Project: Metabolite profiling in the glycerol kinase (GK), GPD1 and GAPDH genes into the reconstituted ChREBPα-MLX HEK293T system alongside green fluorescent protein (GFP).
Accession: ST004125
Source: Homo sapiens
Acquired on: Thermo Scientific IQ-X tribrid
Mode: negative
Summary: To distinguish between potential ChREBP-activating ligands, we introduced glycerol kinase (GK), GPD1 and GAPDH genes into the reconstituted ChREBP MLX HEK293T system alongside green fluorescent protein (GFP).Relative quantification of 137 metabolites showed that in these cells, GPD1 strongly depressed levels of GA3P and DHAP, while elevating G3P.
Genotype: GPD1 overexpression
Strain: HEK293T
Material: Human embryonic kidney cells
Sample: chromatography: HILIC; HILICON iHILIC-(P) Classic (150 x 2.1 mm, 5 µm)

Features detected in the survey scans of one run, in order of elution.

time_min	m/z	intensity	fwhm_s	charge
7.98	373.084	3.8e4	7	-
7.98	134.925	2.1e4	10	-
7.98	621.026	1.5e4	7	-
8.01	243.027	1.2e5	7	1
8.01	257.091	5.9e4	9	-
8.01	343.091	3.7e4	9	-
8.01	739.215	2.7e4	6	-
8.01	205.035	2.6e4	10	-
8.01	269.089	1.7e4	7	-
8.01	313.128	1.4e4	7	-
8.03	152.012	2.4e5	10	1
8.03	397.114	2.0e5	6	1
8.03	731.256	2.0e5	6	1
8.03	218.035	1.5e5	10	1
8.03	445.091	1.3e5	6	1
8.03	306.051	1.2e5	6	-
8.03	242.080	1.2e5	9	1
8.03	763.246	1.1e5	6	-
8.03	228.064	1.0e5	9	-
8.03	272.090	9.4e4	9	1
8.03	903.270	8.1e4	7	-
8.03	591.196	7.3e4	6	1
8.03	233.078	6.6e4	6	-
8.03	200.069	5.7e4	10	-
8.03	98.974	5.5e4	12	-
8.03	914.322	4.0e4	6	-
8.03	226.049	3.1e4	10	-
8.03	271.106	2.7e4	9	-
8.03	123.993	2.7e4	10	-
8.03	365.125	2.6e4	6	-
8.03	140.012	2.6e4	7	-
8.03	184.038	2.4e4	9	-
8.03	489.117	2.2e4	6	-
8.03	608.212	2.1e4	6	-
8.03	288.084	2.1e4	7	-
8.03	584.167	2.0e4	6	-
8.03	174.947	1.7e4	15	-
8.03	229.059	1.7e4	9	-
8.03	545.097	1.6e4	9	-
8.03	209.069	1.5e4	7	-
8.03	278.046	1.5e4	9	-
8.06	537.138	2.1e5	7	1
8.06	103.004	1.9e5	9	1
8.06	569.128	1.4e5	6	1
8.06	752.194	7.6e4	6	-
8.06	275.017	4.0e4	4	-
8.06	167.035	2.5e4	9	-
8.06	138.980	2.2e4	13	-
8.08	307.115	1.5e5	9	1
8.08	892.218	1.1e5	6	1
8.08	96.973	5.9e4	13	-
8.08	661.156	2.3e4	13	-
8.08	347.039	1.8e4	7	-
8.11	881.165	1.5e5	7	1
8.11	479.128	6.3e4	7	1
8.11	99.009	6.0e4	9	-
8.11	300.049	5.5e4	12	-
8.11	472.063	3.0e4	7	-
8.11	163.025	1.4e4	10	-
8.13	515.033	1.5e5	6	1
8.13	73.029	1.4e5	7	-
8.13	212.963	1.2e5	7	-
8.13	366.966	1.1e5	6	1
8.13	250.973	1.0e5	7	-
8.13	478.090	7.3e4	10	1
8.13	197.003	6.6e4	10	-
8.13	248.984	6.3e4	7	-
8.13	85.755	5.9e4	7	-
8.13	350.009	5.2e4	6	-
8.13	152.996	4.7e4	10	-
8.13	380.976	4.7e4	9	-
8.13	552.989	4.7e4	7	-
8.13	85.756	4.6e4	7	-
8.13	870.113	4.4e4	6	-
8.13	225.099	4.4e4	9	-
8.13	538.979	4.2e4	6	-
8.13	80.963	2.7e4	9	-
8.13	170.416	2.1e4	9	-
8.13	171.599	2.1e4	10	-
8.13	402.987	2.0e4	7	-
8.13	564.041	1.9e4	9	-
8.13	174.999	1.7e4	7	-
8.13	736.055	1.6e4	7	-
8.16	468.129	1.1e5	7	1
8.16	319.043	9.8e4	7	-
8.16	253.050	7.9e4	7	-
8.16	208.962	7.8e4	10	-
8.16	270.931	5.2e4	9	-
8.16	192.988	4.2e4	10	-
8.16	359.168	3.5e4	7	-
8.16	640.143	3.1e4	6	-
8.16	256.969	3.0e4	9	-
8.16	103.040	2.8e4	9	-
8.16	75.009	2.6e4	7	-
8.16	365.002	2.5e4	10	-
8.16	229.083	2.3e4	13	-
8.16	537.015	2.2e4	7	-
8.16	410.027	1.8e4	7	-
8.16	173.540	1.7e4	6	-
8.16	449.080	1.5e4	7	-
8.16	437.161	1.5e4	6	-
8.16	725.002	1.4e4	6	-
8.18	327.029	6.9e4	7	-
8.18	302.056	6.9e4	6	-
8.18	495.042	5.9e4	6	-
8.18	133.014	3.5e4	6	-
8.18	85.029	3.1e4	7	-
8.18	172.025	2.5e4	15	-
8.18	274.980	2.1e4	10	-
8.18	193.035	1.9e4	24	-
8.20	323.028	2.0e5	7	1
8.20	174.088	1.7e5	7	1
8.20	131.083	1.3e5	9	-
8.20	194.997	1.0e5	9	-
8.20	325.014	6.4e4	7	-
8.20	130.062	3.5e4	6	-
8.20	124.007	3.2e4	12	-
8.20	662.101	2.3e4	9	-
8.23	259.022	1.1e5	9	-
8.23	558.064	5.9e4	7	1
8.23	203.067	5.1e4	10	-
8.23	274.104	4.5e4	9	-
8.23	185.057	3.1e4	10	-
8.23	540.053	1.9e4	6	-
8.23	410.970	1.5e4	6	-
8.25	171.041	5.2e4	7	-
8.25	401.015	4.4e4	9	-
8.25	182.970	1.8e4	6	-
8.28	315.012	2.0e5	7	-
8.28	145.021	7.3e4	9	-
8.28	268.916	4.6e4	6	-
8.28	435.146	1.9e4	6	-
8.28	140.996	1.8e4	18	-
8.28	83.014	1.6e4	10	-
8.30	76.970	2.3e5	9	-
8.30	98.025	1.8e5	10	1
8.30	87.009	1.7e5	10	-
8.30	134.047	1.6e5	13	-
8.30	644.030	1.6e5	6	1
8.30	98.967	1.4e5	10	-
8.30	200.986	1.3e5	7	-
8.30	789.139	1.1e5	7	1
8.30	632.070	1.0e5	7	1
8.30	313.044	1.0e5	7	-
8.30	116.960	9.3e4	9	-
8.30	628.055	7.7e4	6	1
8.30	96.009	7.1e4	10	-
8.30	82.030	6.4e4	9	-
8.30	265.148	6.4e4	7	1
8.30	73.029	5.9e4	7	-
8.30	100.040	5.6e4	10	-
8.30	710.048	5.6e4	9	1
8.30	114.902	5.0e4	10	-
8.30	95.980	4.2e4	10	-
8.30	126.905	3.7e4	12	-
8.30	127.015	3.4e4	13	-
8.30	91.040	3.3e4	10	-
8.30	135.045	3.3e4	12	-
8.30	86.025	3.1e4	10	-
8.30	684.051	3.1e4	7	-
8.30	72.009	3.1e4	10	-
8.30	166.054	2.9e4	18	-
8.30	124.040	2.7e4	12	-
8.30	84.009	2.7e4	9	-
8.30	156.066	2.4e4	7	-
8.30	122.025	2.4e4	12	-
8.30	246.968	2.3e4	6	-
8.30	160.949	2.3e4	10	-
8.30	110.025	2.2e4	10	-
8.30	423.030	2.1e4	7	-
8.30	114.058	2.1e4	7	-
8.30	94.030	2.0e4	7	-
8.30	93.035	2.0e4	10	-
8.30	97.041	2.0e4	10	-
8.30	270.812	2.0e4	16	-
8.30	602.145	1.9e4	7	-
8.30	172.958	1.9e4	15	-
8.30	112.999	1.9e4	10	-
8.30	133.052	1.8e4	12	-
8.30	105.019	1.8e4	12	-
8.30	126.056	1.7e4	9	-
8.30	610.040	1.6e4	9	-
8.30	631.074	1.6e4	10	-
8.30	72.970	1.4e4	10	-
8.33	111.020	1.9e5	9	1
8.33	112.986	1.5e5	13	-
8.33	151.518	1.0e5	9	-
8.33	494.047	9.0e4	7	1
8.33	151.522	8.7e4	9	-
8.33	380.026	8.2e4	6	-
8.33	282.038	5.6e4	7	-
8.33	855.065	5.6e4	6	-
8.33	248.957	5.4e4	7	-
8.33	300.049	5.0e4	10	-
8.33	182.997	4.9e4	13	-
8.33	250.973	4.5e4	12	-
8.33	610.066	4.1e4	6	-
8.33	334.125	4.1e4	7	-
8.33	71.014	4.0e4	7	-
8.33	75.009	4.0e4	9	-
8.33	614.059	4.0e4	9	1
8.33	201.017	3.6e4	6	-
8.33	487.100	3.0e4	7	-
8.33	96.977	3.0e4	10	-
8.33	563.068	2.9e4	7	-
8.33	236.078	2.8e4	6	-
8.33	116.900	2.1e4	13	-
8.33	839.090	2.1e4	7	-
8.33	151.768	1.9e4	9	-
8.33	123.045	1.8e4	15	-
8.33	96.960	1.8e4	10	-
8.33	219.175	1.7e4	6	-
8.33	109.041	1.7e4	10	-
8.33	151.772	1.7e4	9	-
8.35	247.984	8.8e4	12	-
8.35	393.094	6.8e4	10	-
8.35	604.130	6.7e4	9	-
8.35	382.042	6.4e4	12	-
8.35	233.078	3.6e4	9	-
8.35	288.006	2.3e4	10	-
8.35	178.051	2.2e4	15	-
8.35	593.078	2.2e4	7	-
8.35	101.061	2.0e4	10	-
8.35	89.029	1.8e4	10	-
8.38	501.030	1.7e5	7	1
8.38	211.025	8.9e4	9	-
8.38	102.970	5.7e4	7	-
8.38	403.053	5.1e4	7	-
8.38	200.947	3.2e4	7	-
8.38	459.020	3.1e4	9	-
8.38	670.055	2.7e4	7	-
8.38	189.040	2.6e4	9	-
8.38	89.021	2.6e4	7	-
8.38	815.166	2.4e4	7	-
8.38	130.999	2.2e4	9	-
8.38	193.015	2.0e4	9	-
8.38	70.233	1.6e4	7	-
8.38	327.951	1.4e4	7	-
8.40	232.010	4.7e4	12	-
8.40	614.089	4.0e4	6	-
8.40	113.055	3.7e4	15	-
8.40	271.984	3.2e4	7	-
8.40	443.046	1.6e4	6	-
8.40	654.081	1.5e4	6	-
8.43	484.074	9.4e4	7	-
8.43	210.008	8.9e4	7	-
8.43	260.089	5.0e4	12	-
8.43	191.020	4.9e4	13	-
8.43	695.109	2.7e4	6	-
8.43	517.112	2.7e4	10	-
8.45	519.041	5.4e4	6	-
8.45	298.070	3.1e4	8	-
8.45	343.020	3.0e4	6	-
8.45	824.175	2.2e4	6	-
8.45	148.991	2.2e4	6	-
8.45	228.051	2.2e4	8	-
8.45	305.045	2.1e4	8	-
8.45	440.047	2.0e4	8	-
8.48	164.986	1.3e5	6	-
8.48	308.005	1.2e5	6	-
8.48	275.125	7.7e4	8	-
8.48	371.015	5.8e4	8	-
8.48	196.895	4.6e4	5	-
8.48	163.025	4.0e4	8	-
8.48	322.045	3.5e4	9	-
8.48	401.026	2.8e4	6	-
8.48	280.104	2.7e4	6	-
8.48	290.088	1.6e4	8	-
8.50	268.983	1.2e5	8	-
8.50	326.989	9.9e4	6	-
8.50	405.982	8.5e4	8	-
8.50	280.036	6.3e4	9	-
8.50	219.062	4.0e4	9	-
8.50	711.116	2.9e4	5	-
8.53	512.822	1.3e5	9	1
8.53	254.913	5.0e4	18	-
8.53	399.046	2.1e4	9	-
8.53	140.917	2.1e4	9	-
8.53	610.799	2.1e4	8	-
8.53	404.054	1.5e4	14	-
8.53	378.012	1.4e4	9	-
8.55	414.846	1.1e5	9	-
8.55	330.879	8.6e4	9	-
8.55	174.947	8.6e4	18	-
8.55	398.886	7.8e4	8	-
8.55	314.905	5.6e4	9	-
8.55	133.006	4.1e4	12	-
8.55	475.989	3.7e4	9	-
8.55	334.879	3.7e4	17	-
8.55	496.863	2.6e4	9	-
8.55	216.928	2.3e4	15	-
8.55	220.884	2.3e4	9	-
8.55	397.890	2.1e4	9	-
8.55	611.144	2.0e4	15	1
8.55	236.903	2.0e4	12	-
8.55	176.947	1.8e4	14	-
8.55	526.832	1.7e4	8	-
8.55	573.966	1.6e4	8	-
8.55	398.955	1.5e4	6	-
8.55	214.892	1.5e4	15	-
8.58	87.009	1.4e5	6	-
8.58	158.925	8.6e4	10	-
8.58	428.856	7.3e4	8	-
8.58	133.008	6.5e4	9	-
8.58	390.900	5.5e4	9	-
8.58	285.019	5.0e4	12	-
8.58	232.902	4.1e4	15	-
8.58	347.040	3.3e4	8	-
8.58	412.882	2.9e4	8	-
8.58	294.927	2.9e4	8	-
8.58	412.869	2.8e4	7	-
8.58	134.943	2.1e4	10	-
8.58	445.016	2.0e4	8	-
8.58	488.877	1.8e4	8	-
8.60	246.073	4.6e4	10	-
8.60	359.119	4.5e4	7	1
8.60	159.030	4.0e4	9	-
8.60	621.975	3.7e4	7	-
8.60	97.974	2.3e4	10	-
8.60	230.991	2.0e4	10	-
8.60	367.105	1.9e4	9	-
8.63	71.014	2.3e5	9	1
8.63	239.077	1.2e5	10	1
8.63	346.056	1.0e5	9	1
8.63	215.033	9.4e4	9	1
8.63	117.019	8.9e4	9	-
8.63	207.044	7.1e4	9	-
8.63	72.993	5.1e4	9	-
8.63	141.019	5.0e4	9	-
8.63	125.024	3.8e4	9	-
8.63	643.946	3.3e4	9	-
8.63	545.968	2.7e4	7	-
8.63	140.977	2.7e4	14	-
8.63	159.011	2.3e4	9	-
8.63	225.062	2.2e4	9	-
8.63	106.505	1.8e4	7	-
8.63	760.086	1.6e4	7	-
8.63	198.918	1.6e4	14	-
8.63	106.507	1.5e4	9	-
8.63	177.040	1.5e4	10	-
8.65	231.027	1.1e5	7	-
8.65	853.051	7.5e4	6	1
8.65	140.012	4.3e4	9	-
8.65	205.052	3.7e4	12	-
8.65	99.009	3.6e4	10	-
8.65	329.004	3.5e4	7	-
8.65	447.991	2.7e4	7	-
8.65	561.954	2.6e4	9	-
8.65	128.038	2.4e4	15	-
8.65	659.931	2.0e4	9	-
8.65	290.967	1.9e4	7	-
8.68	229.012	2.1e5	8	-
8.68	321.063	1.6e5	9	1
8.68	238.977	9.9e4	7	-
8.68	326.989	8.8e4	6	-
8.68	320.067	3.5e4	9	-
8.68	237.980	2.1e4	9	-
8.68	118.951	1.5e4	26	-
8.68	463.978	1.4e4	8	-
8.70	261.109	7.8e4	8	-
8.70	371.019	3.1e4	6	-
8.70	243.098	2.5e4	6	-
8.73	203.067	2.0e5	8	1
8.73	322.044	6.3e4	8	-
8.73	266.967	5.9e4	11	-
8.73	268.997	3.9e4	8	-
8.73	149.009	3.8e4	8	-
8.73	134.925	2.7e4	26	-
8.73	185.057	1.6e4	14	-
8.75	196.895	1.2e5	9	-
8.75	216.981	8.7e4	8	-
8.75	265.148	7.0e4	12	1
8.75	200.986	2.7e4	11	-
8.75	170.997	2.5e4	11	-
8.75	167.997	2.0e4	8	-
8.75	303.048	1.6e4	8	-
8.75	338.989	1.5e4	11	-
8.78	356.999	1.4e5	8	1
8.78	485.101	3.8e4	9	1
8.78	416.060	3.7e4	8	-
8.78	429.020	2.9e4	6	-
8.80	383.113	1.4e5	8	1
8.80	506.091	9.1e4	6	-
8.80	519.052	8.6e4	6	-
8.80	302.979	7.9e4	11	1
8.80	317.058	1.9e4	8	-
8.80	512.217	1.7e4	6	-
8.80	431.036	1.5e4	6	-
8.80	358.947	1.5e4	6	-
8.83	268.031	5.8e4	11	1
8.83	140.072	4.6e4	12	-
8.83	225.985	3.9e4	6	-
8.83	148.044	2.4e4	14	-
8.83	339.123	1.6e4	8	-
8.83	275.088	1.5e4	9	-
8.83	262.086	1.5e4	8	-
8.86	168.981	6.2e4	9	-
8.86	266.088	2.7e4	11	-
8.86	261.038	2.5e4	8	-
8.86	184.061	1.8e4	28	-
